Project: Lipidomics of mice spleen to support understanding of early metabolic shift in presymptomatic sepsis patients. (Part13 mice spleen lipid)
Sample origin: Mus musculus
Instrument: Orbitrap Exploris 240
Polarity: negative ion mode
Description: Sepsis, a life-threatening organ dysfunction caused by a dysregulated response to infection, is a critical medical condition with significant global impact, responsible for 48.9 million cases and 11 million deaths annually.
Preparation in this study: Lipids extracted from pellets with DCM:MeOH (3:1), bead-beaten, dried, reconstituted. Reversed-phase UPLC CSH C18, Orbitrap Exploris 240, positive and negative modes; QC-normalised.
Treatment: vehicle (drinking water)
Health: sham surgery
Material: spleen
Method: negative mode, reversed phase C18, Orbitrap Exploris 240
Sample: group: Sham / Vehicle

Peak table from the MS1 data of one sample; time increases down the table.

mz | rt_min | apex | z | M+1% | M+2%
834.033 | 4.44 | 1.6e5 | 1 | 64 | 36
798.101 | 4.44 | 1.4e5 | - | - | -
1097.201 | 4.44 | 1.4e5 | - | - | -
837.489 | 4.44 | 1.2e5 | - | - | -
733.016 | 4.44 | 1.1e5 | 1 | 72 | 92
784.049 | 4.45 | 6.5e5 | 1 | 71 | 40
639.128 | 4.45 | 4.4e5 | 1 | 56 | 31
593.122 | 4.45 | 4.1e5 | 1 | 57 | 28
759.957 | 4.45 | 2.3e5 | 1 | 32 | 23
1187.251 | 4.45 | 2.3e5 | 1 | 82 | -
786.998 | 4.45 | 2.2e5 | 1 | 59 | 97
769.148 | 4.45 | 2.2e5 | 1 | 67 | 65
761.996 | 4.45 | 2.1e5 | 1 | 69 | -
683.135 | 4.45 | 2.0e5 | 1 | 61 | 49
739.011 | 4.45 | 1.9e5 | 1 | 59 | 52
737.013 | 4.45 | 1.7e5 | - | - | -
722.050 | 4.45 | 1.6e5 | - | - | -
729.025 | 4.45 | 1.5e5 | 1 | 52 | 65
738.012 | 4.45 | 1.4e5 | - | - | -
736.014 | 4.45 | 1.2e5 | - | - | -
801.050 | 4.45 | 1.0e5 | - | - | -
771.109 | 4.45 | 1.0e5 | 1 | 67 | 63
905.518 | 4.46 | 2.2e5 | 1 | 71 | 27
718.995 | 4.46 | 1.8e5 | 1 | 53 | 88
772.026 | 4.46 | 1.8e5 | - | - | -
953.122 | 4.46 | 1.5e5 | 1 | 87 | 78
799.100 | 4.46 | 1.5e5 | 1 | 76 | -
714.055 | 4.46 | 1.5e5 | 1 | 63 | 80
778.967 | 4.46 | 1.1e5 | - | - | -
226.966 | 4.46 | 1.0e5 | - | - | -
695.130 | 4.47 | 4.4e5 | 1 | 57 | 42
704.026 | 4.47 | 2.5e5 | 1 | 49 | 80
618.477 | 4.48 | 1.0e5 | 1 | 39 | -
207.837 | 4.51 | 3.9e5 | - | - | -
346.177 | 4.51 | 2.0e5 | 1 | 22 | -
205.840 | 4.52 | 3.8e5 | - | - | -
217.866 | 4.53 | 1.7e5 | - | - | -
209.834 | 4.54 | 1.4e5 | - | - | -
789.144 | 4.56 | 1.2e5 | 1 | 72 | 51
843.517 | 4.57 | 1.2e5 | 1 | 56 | -
830.497 | 4.62 | 1.9e5 | 1 | 59 | 17
303.939 | 4.62 | 1.2e5 | - | - | -
669.120 | 4.62 | 1.1e5 | 1 | 55 | 35
848.058 | 4.63 | 2.4e5 | 1 | 75 | 84
829.134 | 4.63 | 2.0e5 | 1 | 78 | 60
858.087 | 4.63 | 1.9e5 | 1 | 66 | 60
257.819 | 4.63 | 1.7e5 | - | - | -
725.121 | 4.63 | 1.1e5 | 1 | 70 | 42
221.842 | 4.65 | 4.0e5 | - | - | -
255.822 | 4.66 | 1.9e5 | - | - | -
869.533 | 4.67 | 2.9e5 | 1 | 56 | 16
881.518 | 4.68 | 1.8e5 | - | - | -
922.027 | 4.73 | 6.1e5 | 1 | 56 | -
905.062 | 4.73 | 4.8e5 | 1 | 87 | 95
919.032 | 4.73 | 4.5e5 | - | - | -
943.067 | 4.73 | 3.9e5 | - | - | -
890.092 | 4.73 | 2.5e5 | - | - | -
946.064 | 4.73 | 2.0e5 | - | - | -
931.074 | 4.73 | 1.8e5 | - | - | -
203.074 | 4.74 | 5.8e5 | - | - | -
871.184 | 4.74 | 4.2e5 | - | - | -
846.166 | 4.74 | 2.4e5 | - | - | -
926.141 | 4.74 | 2.0e5 | - | - | -
864.194 | 4.74 | 1.8e5 | - | - | -
201.071 | 4.75 | 4.3e5 | - | - | -
898.080 | 4.75 | 3.8e5 | 1 | 65 | -
795.518 | 4.75 | 3.7e5 | 1 | 60 | -
915.192 | 4.75 | 3.6e5 | 1 | 87 | -
952.096 | 4.75 | 3.4e5 | 1 | 51 | 54
857.117 | 4.75 | 2.6e5 | - | - | -
848.160 | 4.75 | 2.4e5 | - | - | -
320.886 | 4.75 | 2.3e5 | - | - | -
929.071 | 4.75 | 2.3e5 | - | - | -
502.859 | 4.75 | 2.3e5 | - | - | -
915.089 | 4.75 | 2.0e5 | - | - | -
507.121 | 4.75 | 1.3e5 | - | - | -
872.184 | 4.76 | 5.3e5 | - | - | -
923.142 | 4.76 | 5.0e5 | 1 | 69 | 64
828.196 | 4.76 | 4.7e5 | - | - | -
941.146 | 4.76 | 3.9e5 | - | - | -
847.086 | 4.76 | 3.6e5 | 1 | 56 | 64
804.100 | 4.76 | 3.0e5 | - | - | -
858.118 | 4.76 | 2.5e5 | - | - | -
576.863 | 4.76 | 2.3e5 | - | - | -
919.083 | 4.76 | 2.2e5 | - | - | -
881.061 | 4.76 | 2.1e5 | - | - | -
916.086 | 4.76 | 1.9e5 | - | - | -
917.170 | 4.77 | 3.2e5 | 1 | 64 | 64
887.124 | 4.77 | 2.9e5 | 1 | 83 | -
783.188 | 4.77 | 2.9e5 | - | - | -
859.115 | 4.77 | 2.8e5 | - | - | -
838.175 | 4.77 | 2.4e5 | - | - | -
638.834 | 4.77 | 2.1e5 | - | - | -
970.098 | 4.77 | 1.3e5 | - | - | -
921.029 | 4.78 | 6.4e5 | - | - | -
897.081 | 4.78 | 6.2e5 | - | - | -
847.161 | 4.78 | 3.5e5 | - | - | -
886.117 | 4.78 | 3.0e5 | - | - | -
810.191 | 4.78 | 2.6e5 | - | - | -
839.173 | 4.78 | 2.6e5 | - | - | -
378.918 | 4.78 | 2.4e5 | - | - | -
928.066 | 4.78 | 2.4e5 | - | - | -
944.066 | 4.79 | 4.6e5 | 1 | 65 | -
879.157 | 4.79 | 3.4e5 | 1 | 34 | -
845.165 | 4.79 | 2.7e5 | - | - | -
837.174 | 4.79 | 2.3e5 | - | - | -
917.084 | 4.79 | 1.5e5 | - | - | -
889.173 | 4.79 | 1.3e5 | - | - | -
942.068 | 4.80 | 4.5e5 | - | - | -
880.061 | 4.80 | 3.1e5 | - | - | -
909.060 | 4.80 | 2.2e5 | - | - | -
874.119 | 4.80 | 1.7e5 | - | - | -
891.091 | 4.80 | 1.3e5 | - | - | -
918.032 | 4.81 | 6.5e5 | - | - | -
695.130 | 4.87 | 1.8e5 | 1 | 56 | 39
704.026 | 4.87 | 1.0e5 | 1 | 54 | 84
930.063 | 4.91 | 1.7e5 | - | - | -
857.131 | 4.92 | 5.6e5 | 1 | 73 | 70
903.980 | 4.92 | 5.1e5 | 1 | 79 | -
779.115 | 4.92 | 5.1e5 | 1 | 74 | 82
806.135 | 4.92 | 3.1e5 | 1 | 65 | 60
699.094 | 4.92 | 1.8e5 | 1 | 55 | 55
931.062 | 4.92 | 1.6e5 | 1 | 67 | -
963.990 | 4.92 | 1.5e5 | 1 | 69 | -
937.015 | 4.92 | 1.4e5 | 1 | 78 | 97
905.978 | 4.93 | 7.9e5 | 1 | 61 | 64
877.114 | 4.93 | 4.2e5 | 1 | 80 | 75
934.066 | 4.93 | 3.0e5 | 1 | 62 | 41
938.088 | 4.93 | 2.3e5 | 1 | 82 | 85
869.010 | 4.93 | 2.1e5 | 1 | 74 | 102
965.988 | 4.93 | 1.7e5 | 1 | 66 | 48
974.021 | 4.93 | 1.6e5 | 1 | 63 | 87
845.533 | 4.95 | 4.9e5 | 1 | 57 | 17
912.016 | 4.95 | 1.4e5 | 1 | 52 | -
799.140 | 4.96 | 1.4e5 | 1 | 68 | 66
803.105 | 5.10 | 1.3e5 | 1 | 57 | 61
953.122 | 5.11 | 1.3e5 | 1 | 94 | 82
821.533 | 5.13 | 7.8e5 | 1 | 51 | 19
788.074 | 5.13 | 1.8e5 | 1 | 49 | 58
697.992 | 5.13 | 1.7e5 | 1 | 51 | -
588.467 | 5.13 | 1.2e5 | 1 | 36 | -
563.130 | 5.14 | 3.1e5 | - | - | -
564.129 | 5.14 | 1.9e5 | - | - | -
745.502 | 5.14 | 1.7e5 | 1 | 46 | -
769.147 | 5.14 | 1.7e5 | 1 | 51 | 57
720.079 | 5.14 | 1.5e5 | 1 | 49 | 50
662.084 | 5.14 | 1.5e5 | 1 | 52 | 47
774.065 | 5.14 | 1.3e5 | 1 | 69 | 47
565.127 | 5.14 | 1.1e5 | - | - | -
758.003 | 5.14 | 1.1e5 | 1 | 43 | -
677.046 | 5.14 | 1.1e5 | - | - | -
667.135 | 5.16 | 7.5e5 | 1 | 53 | 42
728.107 | 5.16 | 4.8e5 | 1 | 59 | 74
718.047 | 5.16 | 3.8e5 | 1 | 33 | 14
738.135 | 5.16 | 2.9e5 | 1 | 66 | 46
693.997 | 5.16 | 2.6e5 | - | - | -
679.046 | 5.16 | 1.2e5 | - | - | -
623.168 | 5.16 | 1.2e5 | 1 | 53 | 36
231.918 | 5.16 | 1.1e5 | - | - | -
686.060 | 5.16 | 1.1e5 | 1 | 38 | 81
764.037 | 5.17 | 4.3e5 | 1 | 60 | 67
695.995 | 5.17 | 3.6e5 | 1 | 46 | -
754.008 | 5.17 | 2.0e5 | 1 | 66 | 104
745.111 | 5.17 | 1.9e5 | 1 | 52 | 39
709.181 | 5.17 | 1.6e5 | 1 | 70 | 42
712.058 | 5.17 | 1.6e5 | 1 | 56 | -
461.116 | 5.17 | 1.5e5 | - | - | -
727.034 | 5.17 | 1.4e5 | 1 | 49 | 63
702.030 | 5.17 | 1.3e5 | 1 | 54 | -
799.141 | 5.17 | 1.3e5 | - | - | -
308.908 | 5.17 | 1.1e5 | - | - | -
579.161 | 5.17 | 1.1e5 | 1 | 52 | -
789.144 | 5.18 | 6.1e5 | 1 | 68 | 56
409.311 | 5.18 | 3.4e5 | 1 | 30 | -
671.099 | 5.18 | 2.8e5 | 1 | 53 | 46
905.112 | 5.18 | 1.8e5 | 1 | 71 | 65
916.006 | 5.18 | 1.8e5 | 1 | 58 | 35
881.518 | 5.19 | 2.0e5 | 1 | 58 | 25
914.009 | 5.19 | 1.3e5 | 1 | 63 | -
769.502 | 5.20 | 1.9e5 | 1 | 45 | -
755.115 | 5.24 | 2.0e5 | 1 | 69 | 70
219.892 | 5.24 | 1.0e5 | - | - | -
840.008 | 5.26 | 3.0e5 | 1 | 58 | 48
838.011 | 5.26 | 2.6e5 | - | - | -
839.012 | 5.26 | 2.3e5 | - | - | -
829.115 | 5.26 | 1.7e5 | - | - | -
830.116 | 5.26 | 1.5e5 | - | - | -
829.980 | 5.26 | 1.4e5 | 1 | 53 | 59
824.544 | 5.27 | 1.3e5 | - | - | -
918.025 | 5.27 | 1.0e5 | - | - | -
203.074 | 5.28 | 1.6e5 | - | - | -
905.977 | 5.28 | 1.2e5 | - | - | -
919.026 | 5.28 | 1.1e5 | - | - | -
831.113 | 5.29 | 4.5e5 | - | - | -
876.039 | 5.29 | 2.7e5 | 1 | 56 | -
892.011 | 5.29 | 2.3e5 | 1 | 83 | 74
891.009 | 5.29 | 2.1e5 | - | - | -
901.038 | 5.29 | 2.0e5 | 1 | 85 | 75
902.114 | 5.29 | 1.5e5 | - | - | -
242.898 | 5.29 | 1.0e5 | - | - | -
